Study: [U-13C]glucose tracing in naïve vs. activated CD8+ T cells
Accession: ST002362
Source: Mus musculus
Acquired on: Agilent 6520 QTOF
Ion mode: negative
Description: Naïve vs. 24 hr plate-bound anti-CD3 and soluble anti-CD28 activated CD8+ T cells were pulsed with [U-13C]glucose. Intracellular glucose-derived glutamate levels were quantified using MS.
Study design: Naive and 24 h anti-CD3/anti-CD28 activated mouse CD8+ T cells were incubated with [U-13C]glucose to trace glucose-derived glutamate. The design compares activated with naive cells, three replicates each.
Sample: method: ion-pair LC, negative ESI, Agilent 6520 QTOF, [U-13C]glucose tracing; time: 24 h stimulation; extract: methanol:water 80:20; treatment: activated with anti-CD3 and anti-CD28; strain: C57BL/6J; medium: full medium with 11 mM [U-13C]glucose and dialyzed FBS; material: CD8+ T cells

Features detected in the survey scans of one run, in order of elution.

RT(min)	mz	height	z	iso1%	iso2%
6.38	658.901	1.7e3	-	-	-
6.38	1381.820	1.7e3	-	-	-
6.38	1008.367	1.6e3	-	-	-
6.38	1280.824	1.5e3	-	-	-
6.38	1042.358	1.5e3	-	-	-
6.39	905.885	2.9e3	-	-	-
6.39	1183.353	2.1e3	-	-	-
6.39	1144.349	1.5e3	-	-	-
6.39	1319.331	1.2e3	-	-	-
6.39	1387.316	1.5e3	-	-	-
6.40	1097.876	3.5e3	1	39	-
6.40	464.945	3.1e3	-	-	-
6.40	1301.840	2.8e3	1	43	-
6.40	397.956	2.7e3	-	-	-
6.40	601.920	2.5e3	1	23	-
6.40	1437.813	2.0e3	1	48	29
6.40	1019.865	2.0e3	-	-	-
6.40	1223.832	1.6e3	-	-	-
6.40	1120.854	1.5e3	-	-	-
6.40	1194.343	1.3e3	-	-	-
6.40	961.899	4.3e3	-	-	-
6.40	1029.887	3.8e3	1	29	21
6.40	1165.866	3.1e3	1	42	27
6.40	1233.851	2.8e3	1	33	27
6.40	465.950	2.5e3	-	-	-
6.40	1052.881	1.5e3	-	-	-
6.40	1244.870	1.2e3	-	-	-
6.40	1380.846	1.2e3	-	-	-
6.41	972.923	2.4e3	-	-	-
6.41	1045.009	2.0e3	1	29	-
6.41	1108.898	1.7e3	-	-	-
6.41	1176.890	1.5e3	-	-	-
6.41	1312.866	1.2e3	-	-	-
6.41	621.963	4.4e3	-	-	-
6.41	553.976	4.3e3	1	18	23
6.41	485.988	3.9e3	-	-	-
6.41	418.001	2.5e3	-	-	-
6.41	1040.907	2.2e3	-	-	-
6.41	904.935	2.1e3	-	-	-
6.41	272.005	2.1e3	-	-	-
6.41	836.948	1.7e3	-	-	-
6.41	768.963	1.7e3	-	-	-
6.41	700.975	1.5e3	-	-	-
6.42	186.088	3.4e3	-	-	-
6.42	181.969	3.1e3	-	-	-
6.42	268.943	1.2e3	-	-	-
6.42	564.996	1.2e3	-	-	-
6.42	110.985	4.1e3	-	-	-
6.42	178.972	2.4e3	-	-	-
6.42	295.064	1.5e3	-	-	-
6.42	223.068	1.8e3	-	-	-
6.42	872.865	1.7e3	-	-	-
6.43	104.954	1.4e3	-	-	-
6.43	374.905	2.3e3	-	-	-
6.44	238.931	3.3e3	-	-	-
6.44	928.835	3.1e3	1	50	-
6.44	578.869	3.1e3	-	-	-
6.44	510.882	2.7e3	-	-	-
6.44	442.894	2.6e3	-	-	-
6.44	646.857	2.4e3	-	-	-
6.44	714.845	2.2e3	-	-	-
6.44	996.826	2.1e3	-	-	-
6.44	782.831	1.7e3	-	-	-
6.44	1064.812	1.7e3	1	59	27
6.44	308.916	1.3e3	-	-	-
6.44	850.823	1.3e3	-	-	-
6.44	102.956	4.2e3	-	-	-
6.44	1024.773	1.9e3	-	-	-
6.44	1092.760	1.3e3	-	-	-
6.45	684.833	4.4e3	1	17	-
6.45	752.822	3.8e3	-	-	-
6.45	820.809	3.5e3	-	-	-
6.45	956.784	3.4e3	-	-	-
6.45	888.795	3.2e3	-	-	-
6.45	498.977	1.5e3	-	-	-
6.45	631.937	1.3e3	-	-	-
6.45	634.954	1.3e3	-	-	-
6.45	480.871	2.0e3	-	-	-
6.45	359.989	1.9e3	-	-	-
6.45	427.977	1.6e3	-	-	-
6.45	563.951	1.5e3	-	-	-
6.45	495.963	1.5e3	-	-	-
6.45	430.988	1.5e3	-	-	-
6.45	566.963	1.3e3	-	-	-
6.45	295.010	1.2e3	-	-	-
6.46	826.776	2.0e3	-	-	-
6.46	295.014	1.4e3	-	-	-
6.46	363.000	1.6e3	-	-	-
6.46	501.930	1.5e3	-	-	-
6.46	204.968	1.3e3	-	-	-
6.46	312.886	1.2e3	-	-	-
6.47	159.037	4.8e3	-	-	-
6.47	300.074	1.6e3	-	-	-
6.47	292.003	1.4e3	-	-	-
6.47	591.897	1.2e3	-	-	-
6.47	569.916	1.2e3	-	-	-
6.47	436.955	1.2e3	-	-	-
6.47	224.015	4.5e3	-	-	-
6.47	227.025	3.9e3	-	-	-
6.47	230.077	2.1e3	-	-	-
6.47	154.062	1.8e3	-	-	-
6.47	233.088	1.4e3	-	-	-
6.47	433.942	1.4e3	-	-	-
6.47	91.047	1.3e3	-	-	-
6.47	105.038	4.8e3	-	-	-
6.47	74.024	4.4e3	-	-	-
6.47	136.051	2.7e3	-	-	-
6.47	276.130	1.5e3	-	-	-
6.47	88.040	1.4e3	-	-	-
6.47	711.857	1.3e3	-	-	-
6.47	736.844	1.2e3	-	-	-
6.47	578.888	1.2e3	-	-	-
6.47	733.838	1.2e3	-	-	-
6.47	365.955	1.2e3	-	-	-
6.48	298.065	3.0e3	-	-	-
6.48	119.036	3.6e3	-	-	-
6.48	300.932	3.3e3	-	-	-
6.48	86.986	2.0e3	-	-	-
6.48	89.042	1.7e3	-	-	-
6.48	110.045	1.4e3	-	-	-
6.49	668.819	3.8e3	-	-	-
6.49	758.787	2.8e3	-	-	-
6.49	622.811	1.5e3	-	-	-
6.49	244.898	1.2e3	-	-	-
6.49	742.771	3.8e3	-	-	-
6.49	690.800	3.5e3	-	-	-
6.49	442.874	2.9e3	-	-	-
6.49	136.983	2.3e3	-	-	-
6.49	832.740	1.8e3	-	-	-
6.49	952.708	1.3e3	-	-	-
6.49	810.760	2.5e3	-	-	-
6.49	580.809	1.7e3	-	-	-
6.49	764.749	1.4e3	-	-	-
6.49	906.695	1.3e3	-	-	-
6.49	543.842	1.3e3	-	-	-
6.49	900.728	1.3e3	-	-	-
6.50	748.737	3.8e3	-	-	-
6.50	890.679	2.8e3	-	-	-
6.50	186.938	1.8e3	-	-	-
6.50	617.792	1.6e3	-	-	-
6.50	726.756	1.2e3	-	-	-
6.50	654.768	1.2e3	-	-	-
6.50	868.693	2.5e3	-	-	-
6.50	651.781	1.8e3	-	-	-
6.50	154.972	1.7e3	-	-	-
6.50	688.759	1.4e3	-	-	-
6.50	725.737	1.4e3	-	-	-
6.50	583.797	1.4e3	-	-	-
6.50	584.813	1.2e3	-	-	-
6.50	546.818	1.2e3	-	-	-
6.50	590.791	1.2e3	-	-	-
6.51	612.763	2.7e3	-	-	-
6.51	833.691	1.4e3	-	-	-
6.51	1032.621	1.3e3	-	-	-
6.51	507.801	1.2e3	-	-	-
6.51	717.731	1.2e3	-	-	-
6.51	214.933	4.5e3	-	-	-
6.51	874.665	2.6e3	-	-	-
6.51	964.632	2.1e3	-	-	-
6.51	568.794	2.1e3	-	-	-
6.51	646.756	1.7e3	-	-	-
6.51	590.778	1.5e3	-	-	-
6.51	504.815	1.3e3	-	-	-
6.51	146.946	1.3e3	-	-	-
6.51	643.774	1.2e3	-	-	-
6.51	852.679	2.1e3	-	-	-
6.51	451.821	2.0e3	-	-	-
6.51	575.786	2.0e3	-	-	-
6.51	496.808	2.0e3	-	-	-
6.51	604.757	1.7e3	-	-	-
6.51	754.706	1.7e3	-	-	-
6.51	683.732	1.6e3	-	-	-
6.51	530.798	1.6e3	-	-	-
6.52	380.851	3.7e3	-	-	-
6.52	664.734	2.5e3	-	-	-
6.52	582.774	2.4e3	-	-	-
6.52	806.684	2.2e3	-	-	-
6.52	948.624	2.2e3	-	-	-
6.52	533.787	2.2e3	-	-	-
6.52	833.680	2.1e3	-	-	-
6.52	462.812	1.9e3	-	-	-
6.52	578.781	1.9e3	-	-	-
6.52	567.780	1.8e3	-	-	-
6.52	541.792	1.8e3	-	-	-
6.52	638.753	1.8e3	-	-	-
6.52	926.638	3.4e3	-	-	-
6.52	511.801	3.1e3	-	-	-
6.52	571.781	3.0e3	-	-	-
6.52	751.719	2.8e3	-	-	-
6.52	238.912	2.7e3	-	-	-
6.52	942.650	2.5e3	-	-	-
6.52	593.764	2.1e3	-	-	-
6.52	288.886	2.1e3	-	-	-
6.52	773.702	1.9e3	-	-	-
6.52	1046.596	1.8e3	-	-	-
6.52	713.725	1.7e3	-	-	-
6.52	440.830	1.6e3	-	-	-
6.52	649.747	1.6e3	-	-	-
6.52	720.728	1.5e3	-	-	-
6.53	609.779	4.6e3	-	-	-
